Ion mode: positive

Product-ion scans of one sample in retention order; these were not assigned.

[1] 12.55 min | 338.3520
LARGE (> 25 %) | 256.2711
SMALL (≤ 25 %) | 74.0628	79.0585	81.0727	83.0891	88.0795	93.0756	95.0881	97.0685	97.1059	100.0805	102.0953	116.1114	130.1266	144.1430	158.1594	257.2738	258.2757

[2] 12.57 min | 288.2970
LARGE (> 25 %) | 70.0682	88.0792	106.0912	288.2966
SMALL (≤ 25 %) | 78.9902	79.0532	83.0905	86.0631	89.0826	102.0939	104.0510	118.0665	119.0683	120.0879	133.0780	149.0372	154.9715	161.0896	162.0460	183.9459	190.1657	205.0144	220.9622	226.2607	244.2710	248.9975	267.0049	270.2856

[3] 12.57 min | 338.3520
LARGE (> 25 %) | 256.2714
SMALL (≤ 25 %) | 71.0885	74.0623	79.0582	81.0738	83.0898	88.0796	93.0739	95.0907	97.0684	97.1049	102.0952	107.0903	116.1099	121.1053	130.1280	135.1214	257.2738	258.2758	338.3527

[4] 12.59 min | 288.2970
LARGE (> 25 %) | 88.0798	106.0919	149.0329	162.0403	288.3003
SMALL (≤ 25 %) | 70.0674	71.0903	85.1055	89.0813	91.0544	102.0972	103.0588	109.0098	148.0246	150.0457	162.1566	163.0376	178.9670	191.0990	196.9813	205.0211	248.9939	249.9935	252.9635	267.0055	270.2863	271.2852	277.9846

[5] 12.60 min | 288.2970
LARGE (> 25 %) | 70.0699	88.0802	106.0897	149.0342	162.0396	288.2973
SMALL (≤ 25 %) | 71.0874	92.0612	102.0850	102.0983	108.0653	117.0625	136.0333	144.0884	148.0296	148.0825	149.0580	150.0296	150.0517	150.0687	151.0377	163.0537	192.9860	203.0007	205.0183	248.9943	250.9894	270.2955

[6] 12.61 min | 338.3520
LARGE (> 25 %) | 256.2712
SMALL (≤ 25 %) | 67.0581	69.0752	74.0643	79.0587	81.0749	83.0897	86.0627	88.0783	91.0608	93.0733	94.0760	95.0889	96.0968	97.0679	97.1053	100.0842	102.0964	107.0885	109.1051	111.0832	111.1209	116.1113	121.1085	135.1205	257.2746	258.3257	281.0566

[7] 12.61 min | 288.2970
LARGE (> 25 %) | 70.0678	88.0802	106.0906	149.0349	162.0454	288.3012
SMALL (≤ 25 %) | 71.0709	81.9874	102.0964	103.0588	109.0136	116.0552	119.0909	133.1496	136.0275	148.0274	150.0417	150.0737	163.0466	178.9686	179.0100	186.0907	194.9679	231.0991	242.2476	248.9971	249.9976	252.9505

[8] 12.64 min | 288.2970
LARGE (> 25 %) | 88.0802	106.0890	149.0343	162.0430	288.2988
SMALL (≤ 25 %) | 70.0693	85.1049	89.0812	91.0609	102.0946	109.0146	132.0511	136.0253	142.0533	148.0260	150.0408	151.0298	178.9654	203.0087	203.0782	224.2442	227.2638	244.2667	248.9975	249.9984	250.9884	270.2860	272.0310

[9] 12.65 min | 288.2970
LARGE (> 25 %) | 70.0702	88.0793	106.0910	149.0344	162.0423	288.2996
SMALL (≤ 25 %) | 85.1032	86.1090	102.0978	103.0616	108.0947	117.0605	122.0233	125.0918	136.0287	148.0244	151.1256	163.0489	176.0560	192.9852	212.2570	213.9592	220.9963	244.2727	248.9961	250.9717	270.2913	271.3019

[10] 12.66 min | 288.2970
LARGE (> 25 %) | 70.0691	88.0809	106.0908	149.0350	288.2960
SMALL (≤ 25 %) | 71.0695	71.0901	83.0907	85.1061	102.0933	103.0986	107.0942	109.0130	109.1064	124.0261	124.0946	146.9463	148.1063	150.0425	162.0457	176.0559	182.0288	194.9685	205.0258	248.9973	263.1744	267.0106	270.2923

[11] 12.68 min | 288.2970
LARGE (> 25 %) | 70.0717	88.0790	102.0975	106.0883	288.2980
SMALL (≤ 25 %) | 70.0650	77.0388	85.1077	89.0781	118.0956	149.0287	149.0406	162.0426	166.9781	178.9715	179.0048	201.0842	204.0084	205.0241	207.0028	222.9427	224.2477	226.2490	242.2424	248.9996	249.9942	252.9602	270.2821

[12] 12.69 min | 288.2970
LARGE (> 25 %) | 88.0793	106.0900	288.2977
SMALL (≤ 25 %) | 68.0512	70.0677	85.0987	91.0574	102.0991	103.0583	107.0906	109.1499	131.0539	149.0389	150.0315	150.0434	157.1098	162.0453	178.9675	203.0076	203.0828	204.0117	244.2717	246.2320	249.0000	249.0456	250.9972	254.9756	270.2861

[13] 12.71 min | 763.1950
LARGE (> 25 %) | 763.1951
SMALL (≤ 25 %) | 73.0500	147.0706	148.0717	149.0510	149.0668	150.0521	151.0471	207.0382	209.0345	221.0911	222.0922	223.0868	268.0106	281.0592	282.0603	283.0593	284.0574	285.0546	327.9878	328.9731	329.9666	330.9693	341.0272	342.0313	343.0256	344.0272	345.0235

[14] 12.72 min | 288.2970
LARGE (> 25 %) | 70.0685	88.0791	106.0902	248.9953	288.2980
SMALL (≤ 25 %) | 85.1043	89.0804	91.0556	102.0938	104.0708	107.0919	123.0822	123.9656	143.0839	149.0351	178.9686	178.9715	178.9827	179.0000	203.0069	205.0211	221.0029	222.9574	223.9648	226.2617	250.9780	270.2865	271.2904

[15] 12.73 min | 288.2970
LARGE (> 25 %) | 70.0689	88.0795	106.0910	248.9936	270.2874	288.2963
SMALL (≤ 25 %) | 71.0743	77.0431	85.1081	89.0815	102.0940	107.0887	120.0928	138.0120	141.9814	155.9908	172.0776	173.0925	178.9724	195.1190	203.0128	205.0213	207.0080	244.2693	250.9688	250.9893	253.0043	285.8000

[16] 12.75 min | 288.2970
LARGE (> 25 %) | 70.0686	88.0797	106.0896	288.2992
SMALL (≤ 25 %) | 71.0866	85.1058	98.0082	102.0956	103.0964	105.0779	107.0940	162.0383	166.1481	179.0006	179.0117	192.9914	195.0063	195.9934	220.9570	244.1086	244.2727	248.9939	249.9958	250.9776	252.9520	256.9037	270.2993	271.2900

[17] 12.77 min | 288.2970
LARGE (> 25 %) | 70.0685	88.0793	106.0891	288.2981
SMALL (≤ 25 %) | 57.0732	89.0831	102.0949	107.0536	134.0645	149.0347	151.0751	169.0684	176.9861	178.9716	179.0040	189.9948	203.0107	205.0360	222.9460	225.2557	227.2679	240.9590	241.2880	246.1651	248.9963	250.9914	256.1271	270.2947

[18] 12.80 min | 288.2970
LARGE (> 25 %) | 70.0688	88.0796	106.0910	288.2990
SMALL (≤ 25 %) | 71.0721	71.0889	79.0574	89.0840	102.0939	123.1037	134.1021	148.0892	150.0672	171.0710	178.9701	180.0094	194.9630	203.0026	205.0246	205.9289	226.2567	242.2418	244.2445	245.1082	247.0125	248.9922	250.9744	270.2935

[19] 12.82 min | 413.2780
LARGE (> 25 %) | 88.0245	116.0557	189.0200	301.1507	326.9701
SMALL (≤ 25 %) | 73.0505	75.0333	88.0793	105.0751	111.0475	133.0230	148.9741	151.0320	156.0841	163.0339	171.0127	172.0471	172.1262	174.9397	202.2252	228.2466	230.2545	231.2518	301.1343	326.9868	327.4080	327.9785	366.4305

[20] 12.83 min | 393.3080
LARGE (> 25 %) | 149.0283	150.0324
SMALL (≤ 25 %) | 73.0462	88.0786	93.0365	121.0332	122.0352	122.0486	123.0398	145.0997	151.0335	152.0357	226.2593	240.0176	240.2491	267.0099	379.3187

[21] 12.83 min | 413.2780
LARGE (> 25 %) | 116.0545	189.0203	230.2576	267.0056	301.1496	326.9786
SMALL (≤ 25 %) | 73.0455	88.0233	101.0427	116.0847	119.0755	130.0836	135.1272	151.0334	151.1492	171.0078	172.1229	211.9685	212.2362	241.9385	250.9646	252.9458	266.0087	268.9887	270.0267	327.9727	401.0316	413.2720

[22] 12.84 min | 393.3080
LARGE (> 25 %) | 149.0282	150.0322
SMALL (≤ 25 %) | 65.0436	73.0538	88.0808	93.0400	121.0328	122.0354	151.0334	250.9734	252.9496	267.0083	354.3513

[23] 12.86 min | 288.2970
LARGE (> 25 %) | 70.0686	88.0797	106.0894	288.2975
SMALL (≤ 25 %) | 71.0901	81.0628	85.1067	93.0736	95.0828	102.0934	115.0840	124.0925	146.1053	176.9908	179.0061	194.9930	203.1497	220.9272	222.9410	248.9964	250.9840	252.9496	253.9638	267.0002	269.0064	270.2850	272.2817	282.8389

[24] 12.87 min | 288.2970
LARGE (> 25 %) | 70.0689	88.0785	106.0884	248.9876	288.3006
SMALL (≤ 25 %) | 71.0888	86.0635	89.0848	101.0828	102.0941	107.0913	178.9680	196.9785	203.0027	205.0267	211.9956	222.9463	224.0253	226.2561	245.2766	249.0099	250.9522	250.9794	251.9761	253.9643	254.9354	267.0080	270.2934

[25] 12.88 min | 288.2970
LARGE (> 25 %) | 70.0671	88.0787	106.0897	288.2972
SMALL (≤ 25 %) | 71.0697	89.0842	100.9986	102.0941	103.0996	107.0947	134.0591	162.9707	166.9781	178.9679	179.0081	205.0261	206.0296	213.0778	222.9404	244.2699	248.9921	249.9942	250.9622	250.9760	250.9814	264.1505	266.9990	275.1413

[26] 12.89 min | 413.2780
LARGE (> 25 %) | 73.0507	88.0249	116.0570	326.9744
SMALL (≤ 25 %) | 83.0885	84.0882	95.0904	127.0614	133.0194	140.1087	148.0822	150.0886	151.0299	172.1202	203.2229	207.0767	230.2590	231.9831	266.0142	267.0047	268.0070	288.0456	302.0068	311.1818	327.9622	328.9733	371.1732	413.2724

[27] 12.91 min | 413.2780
LARGE (> 25 %) | 73.0506	116.0567	172.1234	326.9770
SMALL (≤ 25 %) | 59.9950	88.0291	88.0796	91.0548	99.0447	116.9199	128.1448	129.0760	135.0933	154.0869	157.1047	162.0938	182.9971	192.1131	219.1796	220.0387	252.1978	267.2604	269.9852	296.9136	327.9782	366.3748	377.2909	413.2796

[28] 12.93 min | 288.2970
LARGE (> 25 %) | 70.0703	88.0801	106.0903	288.2985
SMALL (≤ 25 %) | 58.0701	80.0509	86.0594	95.0900	102.0976	107.0881	175.0010	179.0031	184.9856	190.9956	192.9957	194.0771	200.1046	205.0210	206.0223	222.9345	226.2606	244.2794	245.2772	247.0138	248.9976	249.0120	261.1074	270.2885

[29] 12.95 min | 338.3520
LARGE (> 25 %) | 69.0733	79.0581	81.0741	83.0894	91.0579	93.0736	95.0892	97.0689	97.1049	100.0792	107.0903	111.0839	121.1056	135.1208
SMALL (≤ 25 %) | 67.0577	71.0892	77.0420	83.0526	84.0883	85.1058	86.0646	86.1005	109.1050	111.1206	114.0975	123.1199	125.0999	149.1363

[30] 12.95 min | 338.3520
LARGE (> 25 %) | 69.0735	79.0576	81.0737	83.0894	91.0580	93.0734	95.0896	97.0686	97.1053	100.0802	107.0900	109.1045	111.0845	121.1064	135.1218
SMALL (≤ 25 %) | 67.0578	71.0898	72.0847	77.0425	83.0530	85.1034	86.0637	86.1015	111.1200	114.0950	125.0999	149.1358	296.3387
